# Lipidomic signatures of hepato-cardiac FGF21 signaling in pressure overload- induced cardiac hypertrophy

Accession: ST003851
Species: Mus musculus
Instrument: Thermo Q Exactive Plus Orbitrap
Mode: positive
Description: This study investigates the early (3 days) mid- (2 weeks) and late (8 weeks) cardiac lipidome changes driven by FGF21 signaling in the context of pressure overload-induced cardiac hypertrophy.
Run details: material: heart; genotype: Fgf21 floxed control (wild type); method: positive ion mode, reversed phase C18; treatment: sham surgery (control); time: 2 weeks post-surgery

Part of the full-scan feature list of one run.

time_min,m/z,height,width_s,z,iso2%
6.17,814.605,1.7e5,5,-,-
6.17,460.268,1.5e5,19,1,-
6.17,364.232,1.5e5,20,-,-
6.17,290.268,1.3e5,31,-,-
6.17,418.279,1.2e5,18,-,-
6.17,376.232,1.1e5,51,-,-
6.17,390.248,9.9e4,31,-,-
6.17,392.263,9.5e4,20,-,-
6.17,378.248,9.3e4,15,-,-
6.17,839.574,8.5e4,5,-,-
6.17,834.500,8.4e4,4,-,-
6.17,446.310,7.3e4,18,-,-
6.17,408.258,7.1e4,52,-,-
6.17,402.248,7.0e4,52,-,-
6.18,882.599,1.3e6,8,1,17
6.18,601.518,7.9e5,6,1,-
6.18,575.503,4.5e5,6,-,-
6.18,563.503,2.3e5,4,1,-
6.18,502.315,1.7e5,14,-,-
6.18,894.640,1.5e5,4,-,-
6.18,960.733,1.5e5,6,1,-
6.18,320.206,1.3e5,15,-,-
6.18,352.232,1.3e5,16,-,-
6.18,572.436,1.2e5,54,-,-
6.18,339.288,1.2e5,11,-,-
6.18,374.253,1.1e5,50,-,-
6.18,176.128,1.1e5,51,-,-
6.18,366.248,1.0e5,16,-,-
6.18,802.608,1.0e5,4,-,-
6.18,458.471,9.8e4,54,-,-
6.18,306.190,9.4e4,15,-,-
6.18,913.527,9.3e4,7,-,-
6.18,242.258,8.9e4,53,-,-
6.18,290.159,8.7e4,27,-,-
6.18,390.284,8.5e4,15,-,-
6.18,358.258,8.3e4,23,-,-
6.18,556.441,7.8e4,52,-,-
6.18,904.585,7.1e4,6,-,-
6.21,385.273,1.1e6,6,-,-
6.21,788.557,9.8e5,16,-,-
6.21,766.574,9.2e5,7,1,-
6.21,584.297,7.9e5,6,-,-
6.21,740.559,7.0e5,11,1,-
6.21,566.287,5.5e5,6,-,-
6.21,762.506,5.0e5,5,1,-
6.21,429.372,4.4e5,6,-,-
6.21,695.484,4.1e5,9,-,-
6.21,844.583,3.3e5,7,-,-
6.21,731.542,3.1e5,6,-,-
6.21,865.604,2.3e5,6,-,-
6.21,195.122,1.7e5,6,-,-
6.21,211.193,1.3e5,16,-,-
6.21,362.216,1.3e5,18,-,-
6.21,473.264,1.2e5,10,-,-
6.21,376.268,9.2e4,54,-,-
6.21,302.304,8.4e4,52,-,-
6.24,858.599,1.9e6,8,1,19
6.24,725.556,1.2e6,5,-,-
6.24,821.583,5.2e5,6,-,-
6.24,718.537,3.7e5,7,1,-
6.24,463.991,2.7e5,7,3,-
6.27,787.066,5.3e5,4,-,-
6.27,850.604,5.1e5,4,-,-
6.27,525.379,3.9e5,6,-,-
6.28,560.901,9.4e5,10,2,-
6.31,805.811,8.3e5,12,-,-
6.31,226.120,3.7e5,11,-,-
6.31,202.015,1.8e5,11,-,-
6.34,201.763,1.5e6,9,-,-
6.34,807.313,1.0e6,10,-,-
6.34,805.575,7.5e5,10,-,-
6.34,520.508,3.1e5,11,-,-
6.34,202.017,3.1e5,10,-,-
6.37,790.576,1.7e6,16,1,-
6.37,764.557,1.3e6,12,1,-
6.37,201.515,3.4e5,10,-,-
6.39,716.558,6.5e5,13,-,-
6.40,425.320,3.4e5,5,3,-
6.40,821.587,3.1e5,7,-,-
6.42,780.553,5.0e5,22,1,-
6.42,1238.310,3.8e5,5,-,-
6.44,577.518,3.2e5,6,-,-
6.44,826.041,2.5e5,6,-,-
6.44,484.383,1.8e5,20,-,-
6.46,240.243,2.1e5,7,-,-
6.47,778.574,1.7e6,12,1,-
6.47,167.154,1.6e6,5,-,-
6.47,790.539,7.1e5,11,1,-
6.47,1237.809,1.8e5,4,-,-
6.47,172.152,1.0e5,19,-,-
6.49,164.143,4.6e5,66,-,-
6.49,844.521,3.9e5,11,-,-
6.49,152.107,1.3e5,22,-,-
6.49,195.122,1.3e5,7,-,-
6.49,283.174,1.3e5,20,-,-
6.49,214.227,1.3e5,19,-,-
6.49,316.211,7.2e4,14,-,-
6.50,171.185,1.1e6,3,-,-
6.50,1251.316,2.4e5,5,-,-
6.50,789.525,1.8e5,10,-,-
6.50,1251.817,1.1e5,6,-,-
6.50,227.211,8.6e4,14,-,-
6.50,204.980,8.4e4,11,-,-
6.50,204.974,7.7e4,11,-,-
6.50,358.367,7.2e4,17,-,-
6.52,746.512,9.0e5,8,1,-
6.52,238.227,1.6e5,113,-,-
6.52,815.539,1.4e5,4,-,-
6.52,526.431,1.3e5,20,-,-
6.52,195.138,7.5e4,11,-,-
6.53,212.212,2.9e5,41,-,-
6.53,870.540,2.1e5,7,-,-
6.53,514.534,1.6e5,18,-,-
6.53,300.201,1.1e5,19,-,-
6.53,817.555,9.9e4,11,-,-
6.53,704.516,9.9e4,11,-,-
6.53,329.004,9.2e4,9,-,-
6.53,205.105,7.3e4,7,-,-
6.53,155.106,7.1e4,7,-,-
6.55,854.564,1.6e6,10,1,13
6.55,829.535,2.8e5,9,-,-
6.55,204.855,2.5e5,10,-,-
6.55,204.852,1.4e5,11,-,-
6.55,204.977,1.3e5,9,-,-
6.55,796.578,1.1e5,6,-,-
6.55,204.983,1.0e5,9,-,-
6.55,153.091,7.5e4,16,-,-
6.55,208.269,7.4e4,6,-,-
6.56,846.562,3.2e5,12,1,-
6.56,690.543,2.6e5,17,1,-
6.56,752.520,1.9e5,9,-,-
6.56,173.201,1.8e5,20,-,-
6.56,228.232,1.6e5,20,-,-
6.56,179.106,9.4e4,17,-,-
6.56,327.252,8.2e4,12,-,-
6.56,452.394,7.2e4,12,-,-
6.58,242.284,1.4e5,13,-,-
6.58,468.389,8.8e4,14,-,-
6.58,282.278,8.3e4,12,-,-
6.60,240.243,2.8e5,17,-,-
6.60,890.615,1.6e5,10,1,-
6.60,751.571,1.6e5,8,1,-
6.60,876.620,1.5e5,12,-,-
6.60,198.148,9.1e4,14,-,-
6.61,167.154,1.8e6,26,-,-
6.61,651.534,9.7e5,25,1,13
6.61,439.996,5.1e5,10,3,-
6.61,923.648,3.8e5,13,1,-
6.61,774.543,3.3e5,7,1,-
6.61,153.138,2.1e5,19,-,-
6.61,195.122,1.7e5,4,-,-
6.61,572.436,1.2e5,21,-,-
6.61,486.354,1.1e5,16,-,-
6.61,949.664,8.7e4,6,-,-
6.61,570.457,8.4e4,14,-,-
6.61,242.258,8.3e4,9,-,-
6.61,209.117,7.8e4,10,-,-
6.61,540.446,7.3e4,9,-,-
6.61,394.352,7.0e4,16,-,-
6.63,169.170,1.4e6,22,1,-
6.63,659.491,1.3e6,9,2,-
6.63,890.637,8.8e5,14,1,15
6.63,858.523,7.6e5,10,1,18
6.63,911.574,3.7e5,19,-,-
6.63,862.557,1.2e5,10,-,-
6.63,305.302,1.1e5,19,-,-
6.63,791.710,9.7e4,9,-,-
6.63,286.310,9.3e4,13,-,-
6.63,330.499,9.2e4,4,-,-
6.63,776.522,8.6e4,5,-,-
6.63,637.459,8.0e4,6,-,-
6.63,965.694,7.7e4,6,-,-
6.64,864.621,1.9e6,15,1,-
6.64,171.185,1.2e6,17,-,-
6.64,1317.974,2.8e5,8,1,-
6.64,792.716,2.2e5,11,1,-
6.64,589.518,1.5e5,9,-,-
6.64,819.572,1.4e5,8,-,-
6.64,440.357,1.2e5,20,-,-
6.64,180.138,1.1e5,16,-,-
6.64,330.249,1.1e5,6,-,-
6.64,460.268,9.7e4,12,-,-
6.64,938.666,8.2e4,5,-,-
6.64,372.222,7.3e4,10,-,-
6.66,804.589,3.4e5,17,-,-
6.66,864.601,2.4e5,14,1,-
6.66,162.076,1.9e5,18,-,-
6.66,425.490,7.7e4,13,-,-
6.66,270.315,7.4e4,16,-,-
6.66,332.206,7.1e4,13,-,-
6.67,850.604,4.6e5,10,-,-
6.67,830.551,3.3e5,20,-,-
6.67,536.165,1.9e5,5,1,45
6.67,939.677,1.6e5,7,-,-
6.67,754.536,1.2e5,7,1,-
6.67,290.268,1.0e5,16,-,-
6.67,176.128,9.5e4,13,-,-
6.67,512.415,7.9e4,14,-,-
6.67,302.195,7.3e4,14,-,-
6.70,734.512,1.8e6,10,1,-
6.70,932.620,1.0e6,7,1,22
6.70,909.545,7.0e5,5,1,-
6.70,946.637,6.1e5,7,1,-
6.70,194.117,5.5e5,18,-,-
6.70,186.058,4.7e5,22,-,-
6.70,974.668,3.8e5,7,-,-
6.70,752.559,3.6e5,9,1,-
6.70,790.606,2.1e5,6,-,-
6.70,158.154,1.4e5,19,-,-
6.70,388.253,1.3e5,20,-,-
6.70,909.522,1.2e5,6,-,-
6.70,152.070,1.0e5,16,-,-
6.70,404.263,9.9e4,10,-,-
6.70,603.534,9.4e4,8,-,-
6.70,396.331,8.5e4,19,-,-
6.70,502.315,7.8e4,11,-,-
6.73,704.526,7.9e5,6,-,-
6.73,341.304,7.8e5,8,1,-
6.73,818.603,6.3e5,8,-,-
6.73,645.544,4.7e5,9,-,-
6.73,988.684,3.6e5,7,-,-
6.73,884.614,3.3e5,12,-,-
6.73,654.509,3.1e5,8,-,-
6.73,872.681,3.0e5,12,-,-
6.73,740.558,2.7e5,12,-,-
6.73,361.273,1.9e5,9,-,-
6.73,338.341,1.9e5,114,-,-
6.73,805.595,1.4e5,17,-,-
6.73,269.226,1.3e5,6,-,-
6.73,230.247,9.9e4,19,-,-
6.73,302.304,7.6e4,10,-,-
6.77,623.467,5.3e5,11,1,-
6.77,958.630,4.2e5,8,-,-
6.77,796.584,4.1e5,11,1,-
6.77,1496.064,3.4e5,12,1,62
6.77,391.283,2.7e5,27,-,-
6.77,755.606,1.4e5,8,-,-
6.77,415.211,1.3e5,18,-,-
6.80,858.579,1.6e6,9,1,11
6.80,840.621,1.4e6,16,1,20
6.80,778.537,3.7e5,10,-,-
6.80,851.606,3.7e5,15,-,-
6.80,625.486,3.5e5,6,-,-
6.80,191.256,3.0e5,6,-,-
6.80,781.847,2.8e5,9,-,-
6.80,763.827,2.6e5,6,-,-
6.80,879.657,2.3e5,11,-,-
6.80,191.253,1.9e5,9,-,-
6.80,840.603,1.7e5,11,-,-
6.80,193.615,1.6e5,6,-,-
6.80,198.607,1.2e5,9,-,-
6.80,318.190,1.2e5,25,-,-
6.80,182.165,1.1e5,25,-,-
6.83,851.625,1.7e6,9,1,18
6.83,653.550,1.6e6,9,1,16
6.83,865.641,1.1e6,9,-,-
6.83,930.605,1.1e6,9,1,-
6.83,913.579,7.8e5,8,1,-
6.83,193.366,7.6e5,7,-,-
6.83,623.478,6.1e5,12,1,33
6.83,195.767,5.4e5,9,-,-
6.83,193.364,4.9e5,8,-,-
6.83,193.489,4.3e5,7,-,-
6.83,840.573,4.2e5,11,1,-
6.83,193.494,3.7e5,7,-,-
6.83,195.764,3.3e5,9,-,-
6.83,798.540,3.0e5,9,-,-
6.83,193.491,2.9e5,6,-,-
6.83,783.279,2.8e5,7,-,-
6.83,184.071,2.8e5,10,-,-
6.83,193.487,2.4e5,6,-,-
6.83,930.582,2.4e5,6,-,-
6.83,604.762,2.2e5,8,3,-
6.83,880.659,2.1e5,10,-,-
6.83,765.213,1.8e5,9,-,-
6.83,193.617,1.8e5,4,-,-
6.83,193.611,1.1e5,6,-,-
6.84,786.501,9.2e5,13,1,-
6.84,399.250,1.7e5,33,-,-
6.84,605.433,1.1e5,10,-,-
6.84,432.237,8.5e4,24,-,-
6.86,866.624,8.7e5,8,1,-
6.86,818.566,3.8e5,23,1,-
6.86,800.577,2.8e5,8,-,-
6.86,850.557,2.4e5,15,-,-
6.87,1486.022,2.9e5,5,1,-
6.87,551.503,2.9e5,12,-,-
6.87,198.852,2.0e5,10,-,-
6.87,429.372,1.6e5,5,-,-
6.87,728.524,1.4e5,5,-,-
6.87,198.973,9.7e4,6,-,-
6.89,804.550,1.2e6,13,1,-
6.91,760.528,9.9e5,10,1,15
6.91,768.592,8.4e5,11,1,-
6.91,198.854,2.6e5,5,-,-
6.91,801.583,1.9e5,8,-,-
6.91,482.404,1.4e5,26,-,-
6.91,198.976,1.3e5,8,-,-
6.91,195.122,1.1e5,6,-,-
6.91,167.118,9.4e4,5,-,-
6.93,224.128,1.2e6,18,-,-
6.93,552.506,1.5e5,6,-,-
6.93,198.980,1.3e5,7,-,-
6.96,167.154,2.0e6,12,-,-
6.96,863.543,4.1e5,7,-,-
6.96,567.910,3.8e5,8,-,-
6.96,388.253,1.7e5,18,-,-
6.96,202.271,1.5e5,5,-,-
6.96,198.982,1.2e5,8,-,-
6.98,866.637,1.2e6,8,1,-
6.98,812.517,9.1e5,10,1,-
6.98,880.568,7.2e5,7,1,-
6.98,892.661,5.3e5,8,-,-
6.98,536.503,3.8e5,5,-,-
6.98,717.591,3.3e5,9,1,-
6.98,464.830,2.2e5,10,-,-
6.98,337.273,1.4e5,10,-,-
6.98,438.378,1.4e5,35,-,-
7.00,877.640,1.1e6,10,1,-
7.00,891.658,5.8e5,10,-,-
7.00,649.501,4.3e5,7,-,-
7.00,754.574,4.1e5,5,-,-
7.00,1496.120,2.4e5,5,-,-
7.00,199.871,2.2e5,6,-,-
7.00,486.503,1.6e5,51,-,-
7.00,424.362,1.5e5,9,-,-
7.00,199.869,1.2e5,7,-,-
7.00,286.309,9.6e4,8,-,-
7.03,736.585,8.3e5,7,1,-
7.03,700.572,4.0e5,7,-,-
7.03,649.490,3.3e5,7,-,-
7.03,928.653,2.3e5,15,-,-
7.03,771.513,2.0e5,9,-,-
7.03,528.410,1.8e5,107,-,-
7.03,526.430,1.0e5,11,-,-
7.05,659.491,4.3e5,10,2,-
7.05,339.289,4.2e5,10,-,-
7.05,848.626,3.3e5,19,-,-
7.05,313.273,2.8e5,15,-,-
7.05,805.591,1.8e5,10,-,-
7.05,1490.112,1.6e5,16,-,-
7.05,161.107,1.5e5,50,-,-
7.07,1463.148,4.8e5,9,1,-
7.07,817.624,4.2e5,13,-,-
7.07,439.996,3.7e5,6,-,-
7.07,836.637,2.0e5,7,-,-
7.10,619.438,4.7e5,17,3,-
7.10,763.583,4.4e5,9,-,-
7.10,759.250,3.4e5,10,-,-
7.10,228.232,2.3e5,9,-,-
7.10,193.706,1.5e5,14,-,-
7.10,458.471,1.3e5,86,-,-
7.12,680.524,7.4e5,8,1,-
7.12,445.367,6.7e5,9,1,-
7.12,189.766,6.1e5,9,-,-
7.12,193.579,5.7e5,6,-,-
7.12,193.577,3.2e5,6,-,-
7.12,189.763,2.6e5,11,-,-
7.12,193.709,2.2e5,8,-,-
7.12,743.542,2.1e5,6,-,-
7.12,242.284,1.4e5,47,-,-
7.12,197.768,1.3e5,8,-,-
7.12,197.766,1.3e5,9,-,-
7.12,193.830,1.3e5,6,-,-
7.12,396.331,1.2e5,28,-,-
7.12,193.828,1.1e5,7,-,-
7.13,828.654,3.9e5,10,-,-
7.13,771.589,2.3e5,7,-,-
7.13,802.604,2.2e5,13,-,-
7.13,226.120,2.1e5,12,-,-
7.13,616.463,1.5e5,21,-,-
7.15,721.557,2.6e5,11,-,-
7.15,757.882,2.3e5,12,1,-
7.15,722.513,1.7e5,10,-,-
7.15,193.698,1.4e5,11,-,-
7.15,389.396,1.3e5,56,-,-
7.16,729.592,2.0e5,9,-,-
7.16,803.606,1.9e5,6,-,-
7.16,756.557,1.7e5,15,-,-
7.16,736.587,1.3e5,12,-,-
7.16,518.385,1.3e5,9,-,-
7.18,690.508,3.2e5,7,1,-
7.18,833.569,2.6e5,7,-,-
7.18,568.412,2.2e5,18,-,-
7.20,796.523,3.4e5,13,-,-
7.20,698.512,3.1e5,11,-,-
7.20,849.629,1.8e5,7,-,-
7.20,416.248,9.5e4,9,-,-
7.22,429.372,1.2e6,8,-,-
7.22,838.558,1.2e6,15,1,18
7.22,430.380,1.1e6,8,-,-
7.22,184.181,2.5e5,71,-,-
7.22,710.511,2.4e5,7,-,-
7.22,769.554,2.4e5,5,-,-
7.22,517.884,2.4e5,6,-,-
7.22,1482.084,1.7e5,6,-,-
7.22,706.538,1.5e5,9,-,-
7.22,192.850,7.3e4,13,-,-
7.23,816.620,8.8e5,16,-,-
7.23,431.383,5.7e5,6,-,-
